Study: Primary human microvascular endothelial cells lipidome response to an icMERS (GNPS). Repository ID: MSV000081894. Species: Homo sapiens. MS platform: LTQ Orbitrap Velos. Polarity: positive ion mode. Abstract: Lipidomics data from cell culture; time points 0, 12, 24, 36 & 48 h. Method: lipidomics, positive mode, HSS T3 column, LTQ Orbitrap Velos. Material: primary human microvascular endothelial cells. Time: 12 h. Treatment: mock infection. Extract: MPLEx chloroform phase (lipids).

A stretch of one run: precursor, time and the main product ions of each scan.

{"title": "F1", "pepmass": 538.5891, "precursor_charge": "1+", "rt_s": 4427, "Mz": [300.323,338.414,342.390,356.399,384.390,408.479,410.483,426.452,468.484,482.530], "I": [23,14,5,100,8,3,2,8,3,4]}

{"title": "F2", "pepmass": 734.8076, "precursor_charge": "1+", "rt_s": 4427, "Mz": [97.101,184.073,282.316,300.325,338.376,354.372,356.387,580.601,688.768,734.809], "I": [5,100,4,4,10,13,29,5,5,35]}

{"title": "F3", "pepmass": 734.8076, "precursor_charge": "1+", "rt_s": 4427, "Mz": [184.065,356.419,412.469,580.735,610.728,674.827,688.866,716.301,717.071,717.879], "I": [8,15,3,3,3,2,8,3,14,100]}

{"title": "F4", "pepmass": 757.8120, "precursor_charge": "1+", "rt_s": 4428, "Mz": [505.527,519.609,547.720,561.667,589.687,603.638,631.838,673.784,701.759,739.872], "I": [9,11,11,10,9,13,11,11,10,100]}

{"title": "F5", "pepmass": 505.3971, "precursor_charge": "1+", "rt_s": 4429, "Mz": [123.163,125.091,137.115,151.189,393.315,445.161,469.564,487.464,488.293,497.268], "I": [11,10,13,7,12,8,11,100,18,11]}

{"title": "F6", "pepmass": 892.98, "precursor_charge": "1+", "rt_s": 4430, "Mz": [837.855,856.452,857.103,858.002,875.055,876.026], "I": [7,2,10,13,100,6]}

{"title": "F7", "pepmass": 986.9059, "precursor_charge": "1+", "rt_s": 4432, "Mz": [577.541,603.582,631.596,659.618,685.682,687.663,713.681,715.688,951.959,969.887], "I": [3,27,68,87,3,100,4,29,3,44]}

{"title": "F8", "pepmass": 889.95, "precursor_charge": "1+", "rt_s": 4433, "Mz": [534.573,590.628,605.662,833.851,836.892,854.104,854.999,871.013,871.987,872.933], "I": [5,13,6,6,10,10,65,11,55,100]}

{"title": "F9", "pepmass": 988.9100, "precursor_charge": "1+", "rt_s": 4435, "Mz": [604.580,632.631,633.594,659.666,660.682,661.650,688.704,689.671,717.712,971.900], "I": [19,51,60,50,68,91,71,100,27,85]}

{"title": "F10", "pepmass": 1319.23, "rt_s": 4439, "Mz": [666.558,680.782,692.654,694.672,708.764,709.812,736.774,737.990,1232.429,1301.411], "I": [19,19,22,88,22,15,16,12,13,100]}

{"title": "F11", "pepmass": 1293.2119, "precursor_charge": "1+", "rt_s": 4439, "Mz": [638.624,664.528,666.697,680.641,708.738,710.683,1041.901,1247.753,1257.448,1275.430], "I": [20,16,49,23,13,19,14,17,18,100]}

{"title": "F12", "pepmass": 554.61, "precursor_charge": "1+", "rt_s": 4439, "Mz": [282.316,283.318,296.330,297.333,356.387,357.391,358.394,535.600,536.601,554.613], "I": [5,11,17,22,13,62,50,10,5,100]}

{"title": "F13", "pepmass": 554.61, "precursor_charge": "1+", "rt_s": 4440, "Mz": [358.443,359.052,400.484,535.669], "I": [100,3,2,2]}

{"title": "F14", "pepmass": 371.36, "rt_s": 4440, "Mz": [162.166,190.244,234.262,244.243,245.258,258.278,259.263,260.283,288.335,289.293], "I": [78,62,72,99,100,66,87,66,64,75]}

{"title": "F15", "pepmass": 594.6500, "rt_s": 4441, "Mz": [230.286,282.351,310.347,422.479,464.690,506.677,520.661,538.669,550.773,576.751], "I": [11,90,21,9,23,31,31,100,28,18]}

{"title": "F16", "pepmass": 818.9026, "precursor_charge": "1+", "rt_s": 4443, "Mz": [506.565,534.597,535.599,562.627,563.631,590.659,591.663,800.895,801.898,818.904], "I": [2,3,1,7,3,2,1,4,2,100]}

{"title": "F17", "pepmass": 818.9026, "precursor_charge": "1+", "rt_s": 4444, "Mz": [534.679,562.719,590.753,801.021,802.040], "I": [15,44,14,100,17]}

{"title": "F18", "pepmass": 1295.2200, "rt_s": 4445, "Mz": [666.541,692.629,694.780,1041.895,1042.916,1082.974,1235.378,1259.515,1277.406,1278.533], "I": [47,53,43,17,33,20,20,22,100,21]}

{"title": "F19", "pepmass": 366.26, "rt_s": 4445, "Mz": [306.311,309.120,311.305,322.055,330.332,331.267,339.296,340.201,348.324,349.405], "I": [16,86,33,54,26,19,19,21,100,50]}

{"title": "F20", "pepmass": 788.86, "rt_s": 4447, "Mz": [184.028,284.341,340.360,603.706,752.841,753.902,758.006,770.132,771.009,771.922], "I": [13,5,5,4,6,15,5,8,49,100]}

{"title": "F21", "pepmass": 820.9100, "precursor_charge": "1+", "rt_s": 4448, "Mz": [506.565,507.568,535.599,562.627,563.630,564.634,591.662,801.898,802.900,820.909], "I": [2,3,3,4,10,4,4,8,4,100]}

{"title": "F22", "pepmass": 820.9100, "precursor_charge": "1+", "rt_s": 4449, "Mz": [506.723,507.713,535.729,562.757,563.766,591.823,802.058], "I": [5,8,8,11,26,10,100]}

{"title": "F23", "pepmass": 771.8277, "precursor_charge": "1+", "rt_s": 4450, "Mz": [474.557,519.565,561.623,589.634,645.664,687.786,701.801,715.787,744.873,753.806], "I": [10,9,9,9,9,11,10,11,9,100]}

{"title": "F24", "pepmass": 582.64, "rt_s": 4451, "Mz": [338.377,339.380,340.384,409.458,410.462,451.506,452.509,493.551,494.556,582.644], "I": [11,30,23,3,3,2,4,1,6,100]}

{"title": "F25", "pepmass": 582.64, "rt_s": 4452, "Mz": [300.364,301.334,302.318,338.400,339.421,340.383,452.534,494.584,563.688,564.646], "I": [52,100,51,21,54,34,11,20,11,9]}

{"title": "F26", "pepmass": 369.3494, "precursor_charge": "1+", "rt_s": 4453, "Mz": [109.101,135.116,147.116,149.132,161.132,175.147,215.179,243.210,259.241,369.350], "I": [6,11,12,6,13,6,5,6,6,100]}

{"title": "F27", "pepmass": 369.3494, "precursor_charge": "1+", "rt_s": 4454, "Mz": [135.131,161.124,189.177,203.174,233.221,243.220,257.215,259.258,273.321,287.240], "I": [52,66,49,55,70,100,55,57,44,62]}

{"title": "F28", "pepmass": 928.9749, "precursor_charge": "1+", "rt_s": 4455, "Mz": [629.687,786.018,871.111,873.034,876.055,893.190,894.101,910.121,911.124,912.083], "I": [6,3,4,11,3,4,16,4,53,100]}

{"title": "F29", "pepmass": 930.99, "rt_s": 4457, "Mz": [353.394,603.565,605.578,631.700,877.968,895.136,896.090,912.165,913.063,913.989], "I": [4,14,4,19,7,11,47,7,69,100]}

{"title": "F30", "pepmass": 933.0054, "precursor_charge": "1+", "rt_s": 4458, "Mz": [577.694,605.637,633.653,659.586,857.979,880.160,898.007,914.397,915.173,916.035], "I": [9,22,16,6,6,25,75,10,50,100]}

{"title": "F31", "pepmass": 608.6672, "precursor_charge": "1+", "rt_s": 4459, "Mz": [272.294,282.315,296.330,300.325,352.393,436.486,520.580,590.658,591.662,608.669], "I": [1,13,4,1,5,1,1,4,1,100]}

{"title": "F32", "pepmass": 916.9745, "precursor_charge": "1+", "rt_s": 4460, "Mz": [843.042,863.999,882.006,899.094,900.020], "I": [3,13,100,12,23]}

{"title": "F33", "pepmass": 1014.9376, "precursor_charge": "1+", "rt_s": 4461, "Mz": [603.639,631.687,659.715,687.747,715.766,743.802,998.034], "I": [11,9,74,100,51,3,31]}

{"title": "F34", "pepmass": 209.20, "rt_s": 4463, "Mz": [100.137,139.181,149.041,153.173,167.058,191.053], "I": [3,12,100,3,52,84]}

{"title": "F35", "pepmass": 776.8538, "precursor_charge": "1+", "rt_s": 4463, "Mz": [216.231,268.299,272.294,282.315,296.330,300.325,301.329,356.388,758.847,776.856], "I": [1,3,13,3,6,27,2,4,4,100]}

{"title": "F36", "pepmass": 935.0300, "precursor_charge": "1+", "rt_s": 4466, "Mz": [879.975,882.073,899.108,900.071,917.067,918.032], "I": [4,3,12,13,100,7]}

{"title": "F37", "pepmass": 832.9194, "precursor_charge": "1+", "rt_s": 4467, "Mz": [184.054,342.380,520.599,576.667,577.764,590.728,814.962,815.919], "I": [5,7,9,11,5,7,63,100]}

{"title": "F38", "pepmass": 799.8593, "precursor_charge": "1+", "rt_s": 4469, "Mz": [558.686,561.691,617.798,631.748,645.741,673.911,687.789,715.846,729.922,781.953], "I": [11,11,11,12,14,11,11,12,11,100]}

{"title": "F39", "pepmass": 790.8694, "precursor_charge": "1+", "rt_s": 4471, "Mz": [340.404,426.413,534.690,552.679,592.857,605.619,745.012,755.988,772.923,773.902], "I": [3,5,4,3,12,30,4,3,37,100]}

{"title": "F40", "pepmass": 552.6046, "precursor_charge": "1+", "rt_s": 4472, "Mz": [356.430,398.467,534.687,535.670], "I": [100,6,29,18]}

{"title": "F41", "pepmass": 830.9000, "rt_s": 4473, "Mz": [184.080,284.315,340.388,732.962,794.972,795.977,813.005,814.021], "I": [11,7,8,28,8,12,67,100]}

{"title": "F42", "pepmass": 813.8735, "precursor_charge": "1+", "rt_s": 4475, "Mz": [603.613,631.783,645.744,673.793,687.738,715.817,729.841,743.821,757.890,795.966], "I": [11,11,11,13,11,12,11,12,15,100]}

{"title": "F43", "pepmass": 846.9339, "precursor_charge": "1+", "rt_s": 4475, "Mz": [534.596,535.599,562.628,590.659,591.662,594.654,828.926,829.928,830.932,846.935], "I": [4,2,1,8,3,1,4,2,1,100]}

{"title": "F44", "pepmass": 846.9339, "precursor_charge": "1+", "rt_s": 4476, "Mz": [534.752,590.822,591.873,829.110,830.107], "I": [26,52,6,100,22]}

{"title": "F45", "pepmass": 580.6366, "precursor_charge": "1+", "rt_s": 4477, "Mz": [254.299,352.426,384.473,385.075,408.503,427.176,520.667,548.736,562.699,563.676], "I": [15,2,100,3,2,9,6,3,19,8]}

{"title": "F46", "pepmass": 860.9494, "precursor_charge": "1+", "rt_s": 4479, "Mz": [184.028,370.357,576.710,577.661,650.862,801.026,826.024,829.058,842.855,843.933], "I": [3,7,5,3,5,2,2,4,31,100]}

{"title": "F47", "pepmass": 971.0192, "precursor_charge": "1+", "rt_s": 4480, "Mz": [828.155,911.187,913.172,915.194,918.104,925.079,935.239,936.185,953.146,954.171], "I": [6,8,6,18,5,9,12,18,100,31]}

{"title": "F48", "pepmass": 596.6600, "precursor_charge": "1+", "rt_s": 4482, "Mz": [356.429,357.433,358.425,596.665], "I": [36,100,70,47]}

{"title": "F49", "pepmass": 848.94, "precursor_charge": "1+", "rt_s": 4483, "Mz": [534.993,536.045,591.140,592.096,830.309], "I": [6,16,17,31,100]}

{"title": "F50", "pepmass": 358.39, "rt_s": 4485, "Mz": [339.380,340.384,358.394], "I": [30,10,100]}

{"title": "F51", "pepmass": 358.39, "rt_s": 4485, "Mz": [111.137,142.151,199.181,218.244,240.176,298.227,314.091,323.387,341.278,348.122], "I": [16,13,9,10,9,10,14,10,100,12]}

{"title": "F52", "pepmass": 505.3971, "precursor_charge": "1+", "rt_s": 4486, "Mz": [94.053,123.116,137.132,143.139,216.987,235.933,283.034,391.206,422.272,451.020], "I": [53,100,60,55,62,55,61,53,56,58]}

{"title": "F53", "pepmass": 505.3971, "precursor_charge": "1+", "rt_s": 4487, "Mz": [123.162,137.143,193.192,282.712,382.442,447.461,449.534,487.557,488.468,497.008], "I": [5,6,6,6,7,11,8,100,26,10]}

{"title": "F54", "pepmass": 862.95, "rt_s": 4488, "Mz": [183.232,356.374,370.455,371.388,844.064,845.065,845.929], "I": [2,11,3,5,13,31,100]}

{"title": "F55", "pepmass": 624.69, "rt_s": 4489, "Mz": [300.325,301.328,302.332,329.359,338.377,339.380,340.384,494.558,535.592,536.603], "I": [53,93,39,8,49,100,46,8,8,22]}

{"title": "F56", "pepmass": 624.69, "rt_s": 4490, "Mz": [301.371,302.348,535.697], "I": [100,44,5]}

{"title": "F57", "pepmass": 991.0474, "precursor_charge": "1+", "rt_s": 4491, "Mz": [579.533,605.563,661.696,663.721,689.670,691.692,717.694,973.020,974.000,991.057], "I": [86,37,13,14,100,40,73,17,19,45]}

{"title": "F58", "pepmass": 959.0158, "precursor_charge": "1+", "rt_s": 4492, "Mz": [885.158,906.073,924.074,924.775,940.312,941.175,942.135], "I": [3,16,100,2,3,11,28]}

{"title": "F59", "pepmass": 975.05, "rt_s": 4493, "Mz": [217.132,259.182,899.108,919.049,922.204,929.043,938.999,940.233,957.180,958.060], "I": [11,8,8,23,18,10,12,52,100,99]}

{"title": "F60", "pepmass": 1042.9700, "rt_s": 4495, "Mz": [659.652,687.679,715.717,743.734,1025.362,1026.028], "I": [5,100,71,6,3,22]}
